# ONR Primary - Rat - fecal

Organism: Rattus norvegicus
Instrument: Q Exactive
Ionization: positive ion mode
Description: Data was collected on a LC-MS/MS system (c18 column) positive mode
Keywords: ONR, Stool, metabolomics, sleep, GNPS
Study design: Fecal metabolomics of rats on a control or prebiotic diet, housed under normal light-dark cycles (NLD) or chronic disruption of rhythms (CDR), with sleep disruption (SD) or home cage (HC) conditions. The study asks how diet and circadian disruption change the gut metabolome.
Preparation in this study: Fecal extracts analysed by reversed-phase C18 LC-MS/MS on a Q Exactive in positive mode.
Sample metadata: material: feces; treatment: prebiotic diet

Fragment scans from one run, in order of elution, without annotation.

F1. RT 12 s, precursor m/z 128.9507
100.0244  100
105.0033  87
86.9928  53
68.9825  31
82.0139  31
118.0349  29
128.9508  21
101.0251  20
55.9349  17
110.0087  16

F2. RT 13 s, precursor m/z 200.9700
190.9887  100
162.9938  24
134.9988  23
200.9729  23
191.9895  12
172.9780  11
153.0095  10
84.9598  9
116.9882  4

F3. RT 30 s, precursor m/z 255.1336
255.1361  100
84.0809  35
101.0597  23
83.0493  19
196.0968  19
237.1248  18
70.0654  17
111.0442  17
81.0337  15
55.0548  15

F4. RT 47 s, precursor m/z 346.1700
346.1655  100
285.1355  28
101.0596  10
246.1128  8
142.9452  6
104.0052  5

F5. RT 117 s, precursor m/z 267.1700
267.1699  100
84.9597  12
248.9001  11
174.9006  10
192.9112  9
72.0811  7
204.9252  6
120.0468  6
55.9088  4

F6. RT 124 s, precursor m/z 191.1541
191.1543  100
133.0647  11
167.9770  11
146.0597  11
139.9817  4

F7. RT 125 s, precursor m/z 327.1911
327.1916  100
184.0424  35
116.0708  5

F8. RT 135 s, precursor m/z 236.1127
218.0812  100
135.0807  73
121.0650  62
136.1121  57
213.9225  53
208.0592  50
198.9509  45
97.8834  42
84.0814  41
125.0869  40

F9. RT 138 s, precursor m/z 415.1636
249.0865  100
203.0816  28
241.1170  11
250.0903  9
320.7870  8
70.0653  8
110.9554  7
51.9956  5

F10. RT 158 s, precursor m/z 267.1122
267.1126  100
221.1647  4
224.1276  4
168.0655  3
248.8995  3
252.9832  2
103.8885  2

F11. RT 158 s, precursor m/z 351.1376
351.1390  100
219.1133  55
133.0314  53
250.1267  52
84.0809  35
252.2473  34

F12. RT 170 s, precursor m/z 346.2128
346.2142  100
201.1395  20
311.0919  12
84.0813  8
216.1779  6
52.0303  4
